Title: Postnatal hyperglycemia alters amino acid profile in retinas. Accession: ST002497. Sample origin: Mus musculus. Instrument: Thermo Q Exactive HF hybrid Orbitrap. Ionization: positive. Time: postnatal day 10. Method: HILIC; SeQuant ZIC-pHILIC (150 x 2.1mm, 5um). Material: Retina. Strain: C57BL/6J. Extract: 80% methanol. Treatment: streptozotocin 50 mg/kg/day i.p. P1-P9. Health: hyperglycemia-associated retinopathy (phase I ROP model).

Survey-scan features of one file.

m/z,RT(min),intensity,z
168.985,24.47,1.1e5,-
884.795,24.47,1.1e5,-
789.821,24.47,7.1e4,-
968.777,24.47,5.8e4,1
234.982,24.47,5.8e4,-
601.848,24.47,5.2e4,-
926.786,24.47,5.0e4,1
915.796,24.47,4.7e4,-
800.812,24.49,1.3e5,-
946.795,24.49,4.2e4,-
382.904,24.49,3.8e4,-
320.904,24.49,3.3e4,-
632.847,24.51,2.7e5,-
212.032,24.51,9.7e4,-
822.794,24.51,3.7e4,-
853.794,24.51,3.7e4,-
636.793,24.51,3.5e4,-
424.864,24.53,2.4e5,1
104.009,24.53,1.9e5,-
169.980,24.53,1.6e5,-
190.954,24.53,1.0e5,-
552.810,24.53,8.7e4,-
209.972,24.53,7.8e4,-
508.847,24.53,7.5e4,-
862.813,24.53,5.2e4,-
548.865,24.56,4.0e5,1
147.998,24.56,3.6e5,-
610.866,24.56,3.5e5,1
486.864,24.56,2.9e5,1
446.846,24.56,2.4e5,1
621.857,24.56,1.1e5,1
654.830,24.56,1.0e5,-
359.240,24.56,7.2e4,1
140.971,24.56,5.8e4,-
831.813,24.56,5.2e4,-
769.812,24.56,4.9e4,-
420.867,24.56,4.7e4,-
495.882,24.56,3.9e4,-
906.776,24.56,3.8e4,-
484.895,24.56,3.5e4,-
234.077,24.58,3.0e5,1
694.848,24.58,2.2e5,1
716.830,24.58,1.9e5,1
314.902,24.58,1.6e5,-
570.847,24.58,1.4e5,1
486.839,24.58,1.2e5,-
778.830,24.58,1.1e5,1
747.830,24.58,8.8e4,-
842.804,24.58,7.0e4,-
590.856,24.58,7.0e4,-
873.804,24.58,5.3e4,-
685.830,24.58,5.1e4,-
537.874,24.58,5.0e4,-
354.895,24.58,4.7e4,-
676.812,24.58,4.6e4,-
614.811,24.58,4.4e4,-
811.804,24.58,3.8e4,-
612.838,24.58,3.4e4,-
957.786,24.58,3.3e4,-
663.848,24.60,1.1e5,-
674.839,24.60,9.5e4,-
758.821,24.60,7.7e4,1
592.829,24.60,6.0e4,-
530.828,24.60,5.5e4,-
738.812,24.60,5.2e4,-
166.975,24.60,4.4e4,-
658.775,24.60,4.1e4,-
698.793,24.60,3.8e4,-
559.856,24.60,3.8e4,-
168.907,24.62,8.8e4,-
168.986,24.62,7.8e4,-
234.984,24.62,4.3e4,-
727.821,24.62,3.7e4,-
579.865,24.64,9.8e4,-
643.839,24.64,4.2e4,-
128.927,24.79,1.6e5,-
250.891,24.90,3.1e5,1
334.874,24.90,9.2e4,-
396.874,24.90,7.6e4,-
542.857,24.90,7.2e4,-
356.855,24.90,6.9e4,-
374.892,24.90,4.6e4,-
396.848,24.90,4.4e4,-
564.839,24.90,3.8e4,-
648.822,24.90,3.7e4,-
458.875,24.90,3.5e4,-
418.856,24.90,3.4e4,-
290.884,24.93,1.3e5,-
312.892,24.93,1.2e5,-
228.910,24.93,5.6e4,-
480.857,24.93,4.4e4,-
290.910,24.93,3.6e4,-
558.832,24.95,5.0e4,-
372.830,24.95,3.9e4,-
306.858,24.97,9.1e4,-
350.848,24.97,5.9e4,-
412.848,24.97,4.4e4,-
266.865,25.00,2.2e5,-
328.866,25.00,8.0e4,-
574.805,25.00,4.9e4,-
244.883,25.00,4.5e4,-
218.895,25.00,3.4e4,-
390.866,25.00,3.4e4,-
200.894,25.02,3.9e5,-
84.912,25.02,2.7e5,-
80.954,25.02,1.1e5,-
86.909,25.02,1.0e5,-
322.832,25.02,6.4e4,-
428.822,25.02,5.2e4,-
366.822,25.02,4.8e4,-
202.892,25.02,4.3e4,-
306.884,25.02,3.9e4,-
282.839,25.05,2.0e5,-
122.946,25.05,1.7e5,-
344.840,25.05,9.0e4,-
590.779,25.05,4.7e4,-
444.796,25.05,4.4e4,-
338.806,25.05,4.2e4,-
284.837,25.05,3.9e4,-
506.797,25.05,3.6e4,-
406.840,25.05,3.3e4,-
606.753,25.07,5.0e4,-
382.795,25.07,4.1e4,-
94.913,25.21,1.9e5,-
160.864,25.21,3.5e4,-
94.946,25.24,1.9e5,-
94.914,25.26,1.7e5,-
176.832,25.28,2.4e5,-
362.811,25.28,5.6e4,-
96.911,25.28,4.7e4,-
235.903,25.28,3.5e4,-
298.813,25.31,3.3e5,-
94.947,25.31,3.1e5,-
176.917,25.31,2.7e5,-
360.813,25.31,1.7e5,-
288.006,25.31,9.3e4,-
460.770,25.31,8.1e4,-
522.770,25.31,7.9e4,-
622.727,25.31,7.6e4,-
354.779,25.31,6.3e4,-
96.945,25.31,4.9e4,-
375.214,25.31,4.7e4,-
262.855,25.31,4.5e4,-
624.725,25.31,3.5e4,-
212.851,25.31,3.4e4,-
322.858,25.33,1.3e5,-
98.926,25.33,1.3e5,-
300.811,25.33,8.6e4,-
422.814,25.33,8.3e4,-
218.866,25.33,8.1e4,-
178.916,25.33,6.2e4,-
342.828,25.33,5.3e4,-
332.789,25.33,4.9e4,-
172.919,25.33,4.6e4,-
176.918,25.35,2.7e5,-
140.917,25.35,2.3e5,-
260.857,25.35,2.1e5,-
194.877,25.35,1.5e5,-
398.769,25.35,5.7e4,-
776.613,25.35,5.6e4,1
94.913,25.38,3.3e5,-
96.911,25.38,5.3e4,-
280.827,25.40,6.7e4,-
178.829,25.40,6.0e4,-
234.839,25.42,4.2e5,-
638.701,25.42,3.6e5,1
414.743,25.42,2.5e5,-
370.753,25.42,2.4e5,-
738.657,25.42,1.3e5,1
576.701,25.42,1.3e5,-
676.657,25.42,1.2e5,1
416.741,25.42,1.1e5,-
250.843,25.42,1.1e5,-
838.613,25.42,6.7e4,1
318.783,25.42,6.0e4,-
380.784,25.42,6.0e4,-
452.699,25.42,5.9e4,-
578.698,25.42,5.4e4,-
442.784,25.42,4.9e4,-
236.837,25.42,4.5e4,-
778.611,25.42,4.3e4,-
876.569,25.42,3.7e4,1
480.740,25.42,3.5e4,-
324.856,25.42,3.3e4,-
198.922,25.44,1.1e5,-
372.752,25.44,9.3e4,-
178.830,25.44,6.2e4,-
514.700,25.44,5.9e4,-
94.879,25.46,4.0e4,-
94.980,25.46,3.6e4,-
178.917,25.50,6.5e4,-
96.946,25.50,5.2e4,-
112.932,25.50,3.8e4,-
243.980,25.53,1.9e5,-
642.697,25.53,4.1e4,-
153.958,25.55,6.6e4,-
277.094,25.55,4.2e4,-
94.914,25.57,3.1e5,-
560.727,25.74,3.5e4,-
660.683,25.79,3.6e4,-
444.796,25.93,4.0e4,-
606.754,25.93,3.7e4,-
316.815,25.95,3.8e4,-
282.839,25.97,1.2e5,-
344.840,25.97,5.6e4,-
322.832,25.99,3.6e4,-
200.894,26.04,1.8e5,-
266.865,26.06,9.1e4,-
234.869,26.06,8.6e4,-
146.926,26.06,5.1e4,-
328.866,26.06,3.9e4,-
300.841,26.11,4.5e4,-
178.903,26.13,8.5e4,-
219.930,26.13,3.3e4,-
184.920,26.22,1.6e5,-
218.895,26.22,1.3e5,-
312.892,26.22,3.6e4,-
250.892,26.25,8.1e4,-
209.069,26.25,3.6e4,-
290.884,26.25,3.2e4,-
284.867,26.32,6.3e4,-
